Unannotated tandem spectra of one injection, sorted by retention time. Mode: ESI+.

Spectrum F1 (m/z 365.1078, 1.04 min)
89.065 7
160.058 6
183.026 7
233.047 6
245.215 6
251.135 5
252.993 6
259.165 5
261.111 6
270.992 6
272.061 12
273.057 7
281.066 5
307.013 8
331.127 6
333.133 8
349.160 7
365.105 100

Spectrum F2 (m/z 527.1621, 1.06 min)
145.136 2
182.029 2
203.051 3
233.047 2
272.069 2
289.106 2
347.094 6
348.101 2
365.103 10
366.106 3
434.109 2
467.131 2
497.850 2
509.152 2
524.145 5
524.650 3
525.157 2
527.156 100

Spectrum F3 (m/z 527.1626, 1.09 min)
140.030 2
182.040 2
203.047 2
254.071 2
272.062 3
347.093 8
348.098 2
353.084 2
364.324 1
365.104 11
467.130 2
497.869 2
515.122 2
520.580 1
524.152 5
524.654 5
525.164 2
527.156 100

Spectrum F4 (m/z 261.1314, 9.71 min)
121.843 4
137.850 5
143.995 4
171.110 5
172.998 4
173.955 5
188.143 4
198.915 4
203.143 4
204.974 4
216.955 5
224.934 6
241.011 5
243.113 4
244.005 5
255.167 5
259.105 4
261.131 100

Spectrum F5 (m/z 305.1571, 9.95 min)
137.159 8
142.998 8
158.045 7
171.796 8
173.186 9
189.850 9
214.922 8
222.894 8
236.037 8
237.870 8
247.897 7
258.023 7
261.997 10
265.030 7
270.908 7
303.138 8
303.190 8
305.158 100

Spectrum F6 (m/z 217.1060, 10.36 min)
127.966 10
158.960 6
176.965 6
184.919 5
217.102 100

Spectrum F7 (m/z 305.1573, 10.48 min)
110.124 8
142.948 8
145.098 6
154.945 7
155.084 6
182.128 6
188.873 7
229.877 7
242.029 7
243.135 8
245.894 7
246.883 8
256.915 6
261.906 10
266.949 7
268.747 8
270.888 6
305.157 100

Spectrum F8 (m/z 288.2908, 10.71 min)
62.983 4
84.994 4
145.974 4
182.088 4
187.115 4
194.769 4
197.162 4
202.817 3
204.100 4
209.829 4
219.900 4
224.910 5
245.843 5
246.980 5
260.199 4
268.170 4
274.906 4
288.288 100

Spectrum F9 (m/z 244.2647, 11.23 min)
107.086 6
127.892 4
132.986 5
138.049 4
171.895 7
176.975 6
185.217 5
192.106 4
199.160 5
200.905 5
212.102 6
217.193 5
224.117 5
226.244 4
237.002 5
242.113 4
242.279 5
244.264 100

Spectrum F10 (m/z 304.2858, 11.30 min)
88.022 2
95.036 2
127.155 2
129.878 2
141.834 2
143.103 2
155.950 2
164.950 3
185.092 2
190.869 2
212.197 2
223.923 2
256.263 11
256.867 2
257.268 3
262.857 2
274.883 2
304.284 100

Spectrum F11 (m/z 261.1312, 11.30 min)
175.083 7
189.859 7
201.772 6
202.970 7
203.148 9
221.905 8
247.124 6
250.956 11
259.160 11
261.131 100

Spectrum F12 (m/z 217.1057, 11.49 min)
117.979 6
176.949 6
176.971 6
187.093 6
195.912 5
196.227 5
208.887 7
214.925 6
217.106 100

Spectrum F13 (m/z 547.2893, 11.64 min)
107.050 9
136.077 17
243.107 8
456.216 8
521.756 17
522.257 14
524.780 10
528.283 8
530.256 13
531.262 14
531.755 10
536.288 8
538.283 21
538.776 42
539.275 44
539.780 17
540.281 16
547.284 100

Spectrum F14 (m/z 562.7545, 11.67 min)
167.142 8
184.107 11
208.110 10
234.115 9
322.121 13
329.110 12
365.187 8
393.675 12
510.715 11
518.229 9
525.741 11
554.236 20
554.752 16
555.236 11
558.784 13
559.281 18
559.777 11
562.752 100

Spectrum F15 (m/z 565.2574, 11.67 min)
136.078 10
261.079 9
359.650 7
363.057 8
418.136 7
456.129 7
494.717 9
509.217 8
528.229 9
533.735 11
534.229 10
540.740 8
548.738 8
554.731 11
561.760 9
562.751 52
563.256 100
563.748 49

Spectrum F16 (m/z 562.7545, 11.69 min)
91.058 13
136.077 17
376.089 13
382.375 13
407.657 22
445.651 18
446.168 13
462.156 13
509.719 16
519.709 17
527.226 18
547.749 19
548.236 21
554.244 21
556.748 17
559.278 41
560.288 16
562.749 100

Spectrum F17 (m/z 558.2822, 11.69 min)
515.753 5
524.753 5
538.259 8
538.768 6
540.258 6
540.761 7
541.249 5
546.263 5
546.762 6
547.266 6
548.290 7
548.774 5
549.259 6
555.268 100
555.768 74
556.272 40
556.775 5
558.277 73

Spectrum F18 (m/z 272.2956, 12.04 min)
49.935 7
69.055 7
87.050 8
126.008 7
158.105 8
173.058 8
175.940 7
181.176 9
214.908 10
223.890 7
224.898 7
227.917 11
251.265 7
253.916 8
258.260 8
260.038 7
270.168 8
272.296 100

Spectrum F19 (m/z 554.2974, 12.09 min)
136.074 14
145.059 8
226.253 12
400.161 17
497.287 9
505.753 9
529.803 9
530.261 10
530.752 9
537.267 25
537.777 19
538.266 13
545.277 12
545.782 49
545.861 9
546.283 49
546.778 17
554.294 100

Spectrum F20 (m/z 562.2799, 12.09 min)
65.934 4
265.085 4
354.104 4
366.691 4
391.138 4
392.218 4
406.195 4
414.719 4
458.225 4
474.233 4
488.758 4
509.491 5
514.757 4
553.251 6
553.768 6
555.280 4
556.293 4
562.274 100

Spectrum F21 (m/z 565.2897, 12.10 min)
405.698 13
417.232 9
427.156 9
451.218 9
458.732 9
463.249 10
515.736 10
517.692 9
538.780 9
544.764 21
547.762 9
553.768 18
555.283 16
555.761 12
562.274 96
562.776 100
563.280 49
565.285 77

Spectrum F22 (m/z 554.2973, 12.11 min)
136.076 19
140.088 6
254.122 7
355.196 7
465.746 7
505.779 7
523.778 7
528.758 8
529.266 7
531.784 7
537.267 39
537.772 18
538.268 7
545.290 16
545.785 57
546.277 27
546.780 6
554.292 100

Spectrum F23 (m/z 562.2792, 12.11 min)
288.920 8
351.709 8
366.703 7
367.351 8
392.697 8
401.221 8
406.697 7
523.755 7
530.252 7
531.761 7
538.758 10
539.261 8
544.765 10
546.250 7
553.767 10
554.263 7
555.792 9
562.274 100

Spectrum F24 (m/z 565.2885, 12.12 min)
311.195 10
319.095 9
375.672 10
397.664 10
414.124 9
514.242 9
538.755 9
539.766 10
553.269 14
553.759 12
554.282 11
554.788 11
555.780 22
561.772 12
562.275 100
562.775 98
563.277 51
565.286 88

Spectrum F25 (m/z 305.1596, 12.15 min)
117.069 6
140.980 6
154.057 6
196.026 6
239.161 5
245.899 5
252.839 6
254.900 7
257.024 5
261.179 6
272.161 5
283.101 6
284.012 8
286.918 6
295.915 7
298.130 6
301.694 8
305.158 100

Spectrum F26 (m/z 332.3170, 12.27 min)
118.087 5
151.143 6
166.084 6
177.039 5
180.788 5
241.270 5
247.935 7
252.262 5
280.294 5
284.295 12
285.876 5
287.821 5
288.893 5
293.904 5
313.296 5
321.774 5
330.313 6
332.315 100

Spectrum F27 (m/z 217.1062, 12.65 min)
50.902 5
58.949 4
131.117 5
137.924 4
153.024 5
172.891 4
176.973 10
197.895 6
200.922 4
213.917 4
217.105 100

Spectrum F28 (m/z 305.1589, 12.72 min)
74.963 87
95.010 93
104.018 77
114.075 69
131.124 77
162.926 77
180.994 66
203.809 100
210.931 87
216.893 87
251.905 77
262.844 80
263.906 77
281.919 70
282.036 72
287.167 69
302.738 74
302.905 75

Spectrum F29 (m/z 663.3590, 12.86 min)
251.833 5
335.185 5
365.103 6
407.801 8
437.199 5
464.115 6
501.293 4
597.675 6
601.008 5
623.130 6
646.857 5
663.358 100

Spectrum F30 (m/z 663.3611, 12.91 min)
175.942 5
185.000 5
232.133 7
279.286 6
307.840 7
331.852 6
365.106 10
366.112 5
463.151 6
464.715 5
475.196 5
494.048 5
503.293 5
531.293 5
547.173 5
585.240 6
621.368 7
663.359 100

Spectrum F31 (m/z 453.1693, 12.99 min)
138.025 6
161.054 6
235.096 6
235.130 6
239.161 27
240.167 13
241.171 4
257.183 6
344.198 5
410.430 7
439.174 8
451.324 6
453.167 100

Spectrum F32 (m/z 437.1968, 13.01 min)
198.044 1
207.214 2
239.160 2
241.271 2
242.887 2
245.013 1
288.944 2
299.258 24
300.260 2
369.078 2
386.203 2
401.684 2
408.192 1
421.335 2
421.369 4
422.356 2
425.440 2
437.192 100

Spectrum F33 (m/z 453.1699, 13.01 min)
80.889 9
185.887 7
231.882 6
235.051 7
239.173 6
261.137 7
283.952 7
305.906 6
310.301 7
313.923 7
351.762 7
384.082 7
386.090 6
411.020 9
412.801 8
437.350 6
451.430 6
453.169 100

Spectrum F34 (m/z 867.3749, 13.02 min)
176.214 3
316.835 3
347.204 4
365.214 3
405.218 4
413.914 3
415.223 4
435.903 4
437.190 4
453.168 100
453.755 3
454.169 38
455.166 10
456.164 3
484.246 3
554.822 4
773.061 3
801.299 4

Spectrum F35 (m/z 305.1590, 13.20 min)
112.905 7
136.009 5
174.877 7
192.854 9
204.097 14
212.040 8
217.888 9
245.892 6
246.076 9
247.897 7
263.183 6
283.878 9
303.137 8
303.198 16
305.156 100

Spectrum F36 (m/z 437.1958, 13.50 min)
118.109 7
190.993 10
222.995 9
259.105 6
283.694 7
288.910 6
300.261 7
309.169 6
337.932 6
351.299 6
371.164 7
383.319 6
388.110 8
413.821 7
421.371 10
435.180 6
435.379 7
437.190 100

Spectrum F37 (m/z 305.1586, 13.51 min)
183.930 8
213.015 7
238.896 6
252.870 6
260.106 6
263.906 9
281.870 5
286.928 6
287.167 6
288.227 8
303.148 8
305.156 100

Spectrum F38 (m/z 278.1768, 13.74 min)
116.946 9
136.033 7
137.040 7
138.861 8
140.035 26
148.922 8
181.071 7
182.080 8
195.910 7
196.098 8
208.094 7
210.114 8
213.925 11
252.870 8
255.882 9
256.000 7
263.777 8
278.176 100

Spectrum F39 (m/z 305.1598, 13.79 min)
99.083 4
127.858 4
145.143 5
156.891 5
161.054 5
164.937 5
184.887 5
196.032 7
205.059 5
217.149 6
220.139 6
235.115 7
241.181 5
256.064 6
262.861 5
263.903 5
301.228 5
305.158 100

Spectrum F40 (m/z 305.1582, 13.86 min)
98.073 4
113.139 4
155.811 4
160.920 4
172.864 4
197.880 4
206.861 3
226.251 3
241.165 3
248.116 5
251.959 3
258.141 3
263.897 4
285.163 3
287.163 4
287.268 4
303.139 21
305.155 100

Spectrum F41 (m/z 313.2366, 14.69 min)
51.985 7
124.017 6
161.097 6
171.006 7
175.017 7
180.170 6
187.895 6
239.096 7
254.830 6
271.176 8
286.891 6
293.151 7
293.236 8
295.268 8
304.115 7
311.237 8
311.262 6
313.234 100

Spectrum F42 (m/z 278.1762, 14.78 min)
123.035 11
128.873 11
140.034 38
144.109 13
149.022 10
154.050 28
162.054 12
163.064 10
178.826 11
201.035 11
204.948 12
209.086 10
213.913 12
236.270 11
236.959 11
254.951 11
263.232 9
278.172 100

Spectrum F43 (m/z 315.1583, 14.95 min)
122.054 6
149.129 5
151.869 6
157.105 7
171.002 23
171.035 6
172.009 5
189.012 7
218.079 6
231.888 6
257.301 6
264.978 7
269.857 5
295.049 5
313.210 6
313.238 14
313.274 5
315.154 100

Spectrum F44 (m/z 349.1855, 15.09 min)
179.829 5
188.930 5
197.126 4
216.932 5
220.851 4
235.869 5
241.744 4
244.970 5
273.891 4
293.857 7
302.220 4
303.963 4
307.073 5
307.265 4
329.316 6
336.021 6
342.027 4
349.180 100

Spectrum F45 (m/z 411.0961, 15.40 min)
162.939 7
184.895 8
278.173 8
348.027 9
351.175 8
355.241 9
370.861 8
371.158 16
382.733 8
391.257 11
392.798 8
397.125 7
400.284 7
404.332 9
407.464 11
411.093 100

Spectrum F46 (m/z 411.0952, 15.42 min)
118.150 4
232.018 5
240.968 6
297.186 5
341.258 5
346.985 5
369.984 5
370.662 4
395.378 4
395.722 7
397.216 6
409.250 5
411.093 100

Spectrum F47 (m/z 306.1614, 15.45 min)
121.955 16
123.035 13
136.084 15
149.022 52
173.784 13
199.942 12
205.008 17
205.125 12
244.049 11
246.846 14
249.102 12
250.156 14
261.028 19
267.294 17
286.049 11
295.265 14
304.290 11
306.159 100

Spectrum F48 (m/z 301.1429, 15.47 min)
128.057 2
165.856 2
181.093 2
238.844 2
245.076 2
257.043 2
262.103 2
263.090 2
265.020 4
266.994 2
272.006 2
281.054 9
282.053 3
282.281 2
283.033 4
297.862 2
299.064 12
301.140 100

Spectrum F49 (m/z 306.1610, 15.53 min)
70.935 23
80.982 20
118.960 18
149.026 17
161.978 19
185.168 17
200.863 18
219.979 23
238.091 18
282.897 19
283.014 15
285.286 16
291.063 16
295.083 16
304.154 25
304.307 22
304.345 16
306.161 100

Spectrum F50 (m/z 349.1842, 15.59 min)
137.094 7
144.109 6
151.117 6
197.232 6
253.143 5
258.030 7
270.915 5
293.172 5
301.090 6
306.086 6
308.893 6
313.165 6
314.275 6
324.082 5
339.936 7
347.081 5
347.245 5
349.184 100

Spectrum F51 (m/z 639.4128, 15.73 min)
107.936 5
158.962 7
175.955 5
310.094 5
375.196 7
509.038 5
553.334 7
583.763 5
587.843 5
593.294 5
609.656 9
636.451 3
637.205 6
639.409 100

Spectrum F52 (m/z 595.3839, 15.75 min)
129.980 6
171.058 6
226.950 11
230.121 9
235.094 8
243.123 9
299.173 7
337.266 8
362.913 8
384.039 7
387.389 6
423.230 8
485.754 6
568.126 7
579.300 7
591.260 9
591.396 6
595.380 100

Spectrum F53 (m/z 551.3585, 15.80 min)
133.082 9
139.082 8
157.086 7
158.965 7
161.001 7
215.097 6
226.941 7
276.115 7
301.204 7
415.202 6
416.863 6
455.332 8
510.985 7
532.487 7
536.988 8
537.131 7
549.490 7
551.354 100

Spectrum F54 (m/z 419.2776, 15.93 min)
112.994 8
137.983 8
142.891 12
183.993 9
193.037 8
216.917 8
260.964 7
267.841 8
303.048 9
312.166 11
358.076 11
361.035 8
377.095 14
395.103 12
402.962 8
409.226 12
417.278 11
419.276 100

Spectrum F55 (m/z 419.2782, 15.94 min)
127.144 6
155.069 6
165.958 6
169.081 7
171.069 7
173.082 6
204.897 6
236.962 8
298.048 7
311.009 6
328.151 6
349.191 8
350.188 6
382.045 7
389.873 6
395.109 7
415.945 6
419.277 100

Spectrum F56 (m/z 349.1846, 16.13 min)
94.894 6
149.161 4
194.110 5
194.144 4
233.741 4
260.276 5
272.187 6
282.856 5
291.222 4
302.116 5
309.233 5
321.700 5
326.390 4
331.835 4
337.881 5
340.711 4
347.285 6
349.182 100

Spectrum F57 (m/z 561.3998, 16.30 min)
160.961 9
162.130 6
185.892 7
194.175 9
218.050 7
250.174 7
287.127 11
327.206 7
338.287 6
436.006 8
441.112 6
467.853 6
525.337 9
531.129 9
532.565 7
558.014 6
559.389 10
561.395 100

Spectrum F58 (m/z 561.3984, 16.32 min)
110.076 4
136.909 4
165.065 4
226.951 4
235.096 3
239.108 4
288.924 3
324.881 3
341.181 3
349.179 4
425.120 4
425.309 4
466.300 4
520.467 4
558.307 8
559.378 4
559.519 3
561.398 100

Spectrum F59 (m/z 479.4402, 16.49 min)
125.107 19
185.041 9
214.051 8
225.144 23
226.148 9
262.084 9
340.369 9
367.424 9
395.050 8
411.997 8
418.038 9
421.354 10
428.307 10
461.426 37
462.417 32
464.424 8
477.318 17
479.438 100

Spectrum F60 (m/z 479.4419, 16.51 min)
125.107 6
151.136 7
155.121 6
187.050 6
225.137 10
227.160 10
269.230 6
373.742 6
421.352 13
423.363 7
424.389 12
461.426 32
462.423 18
463.425 13
476.285 6
477.328 15
477.427 6
479.439 100

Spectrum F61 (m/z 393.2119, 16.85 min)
98.986 6
107.086 8
137.075 7
169.084 6
250.726 7
262.181 9
263.158 6
264.720 7
273.957 6
291.213 7
299.897 10
307.988 11
330.883 6
335.158 7
374.300 7
377.340 6
391.325 6
393.210 100

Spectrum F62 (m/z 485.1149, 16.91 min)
119.957 4
226.953 7
299.083 4
336.853 4
361.776 4
369.230 4
380.816 4
401.022 4
403.233 4
418.217 4
432.796 4
440.932 4
441.301 4
462.239 4
467.346 4
482.301 13
482.791 7
485.111 100

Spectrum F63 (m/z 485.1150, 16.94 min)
99.118 3
164.115 3
224.116 2
278.212 2
294.943 2
299.152 2
299.252 2
434.026 3
441.285 2
442.015 3
449.267 2
464.446 2
471.273 3
480.530 2
482.288 4
482.792 2
483.217 2
485.112 100

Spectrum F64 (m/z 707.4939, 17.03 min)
91.859 7
123.114 6
128.954 6
138.146 7
145.002 6
197.078 7
230.925 7
233.871 7
338.268 8
434.888 7
448.373 6
563.503 15
564.502 13
565.492 6
574.719 6
648.088 7
704.505 10
707.491 100

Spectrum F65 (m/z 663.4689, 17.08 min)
106.949 4
214.193 5
226.948 7
242.939 4
326.062 4
355.068 5
374.295 5
379.065 5
385.799 4
430.926 4
431.255 4
435.133 4
449.081 4
573.855 4
577.752 4
639.517 5
661.666 4
663.464 100

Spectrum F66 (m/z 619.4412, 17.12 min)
51.008 5
131.083 4
158.963 5
203.086 5
208.942 5
259.211 5
268.143 5
375.309 4
392.813 4
471.247 4
504.263 4
541.457 4
589.268 4
600.452 4
601.609 5
617.346 4
617.693 4
619.439 100

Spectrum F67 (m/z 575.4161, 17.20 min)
115.964 2
149.131 3
173.081 2
226.946 4
360.150 2
362.969 2
395.829 3
430.930 3
442.856 2
466.549 2
506.656 2
519.672 3
542.277 3
545.763 3
565.239 3
568.315 2
573.460 2
575.411 100

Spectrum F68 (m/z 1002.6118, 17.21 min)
163.145 8
270.911 6
289.953 8
294.942 7
304.980 6
355.887 7
388.855 6
485.165 6
491.252 7
630.560 6
635.142 7
677.850 6
689.748 6
862.762 6
879.339 6
931.187 6
999.651 8
1002.609 100

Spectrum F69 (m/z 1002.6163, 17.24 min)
158.957 5
182.876 5
326.217 4
375.949 4
377.085 5
449.959 5
629.431 4
671.177 4
682.455 4
700.506 6
701.456 4
741.497 7
773.326 4
812.849 4
903.540 8
907.447 4
917.994 4
1002.611 100

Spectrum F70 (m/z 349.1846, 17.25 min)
111.039 7
144.009 10
163.140 6
180.804 6
217.101 6
291.225 6
298.931 8
305.916 6
318.022 7
335.301 6
339.888 7
349.183 100

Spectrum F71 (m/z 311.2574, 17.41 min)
104.122 4
207.031 3
216.127 6
242.884 4
263.313 4
276.718 3
308.100 4
309.120 4
309.204 10
311.256 100

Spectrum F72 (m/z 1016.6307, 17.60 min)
226.956 7
232.777 5
280.035 5
362.943 5
371.214 6
401.943 5
454.208 5
469.935 6
473.142 5
543.001 5
622.908 6
707.424 5
740.907 5
903.519 5
952.769 5
959.250 5
1011.887 5
1016.622 100

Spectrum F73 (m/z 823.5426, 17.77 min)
159.970 9
226.951 11
296.253 10
317.891 12
347.278 9
371.160 10
385.225 11
389.165 11
393.311 13
424.943 10
427.277 9
431.409 10
486.904 10
507.836 11
508.199 8
675.418 9
751.471 11
823.539 100

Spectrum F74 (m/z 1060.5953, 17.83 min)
173.084 7
178.039 6
226.953 12
300.982 8
371.390 7
482.246 7
691.066 6
722.067 7
763.522 8
775.508 7
808.323 7
1013.274 7
1043.583 9
1056.600 6
1057.857 7
1058.474 6
1058.628 52
1060.588 100

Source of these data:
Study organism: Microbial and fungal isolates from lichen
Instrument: maXis
Run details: material: agar culture extract
Data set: Lichen isolates
Accession: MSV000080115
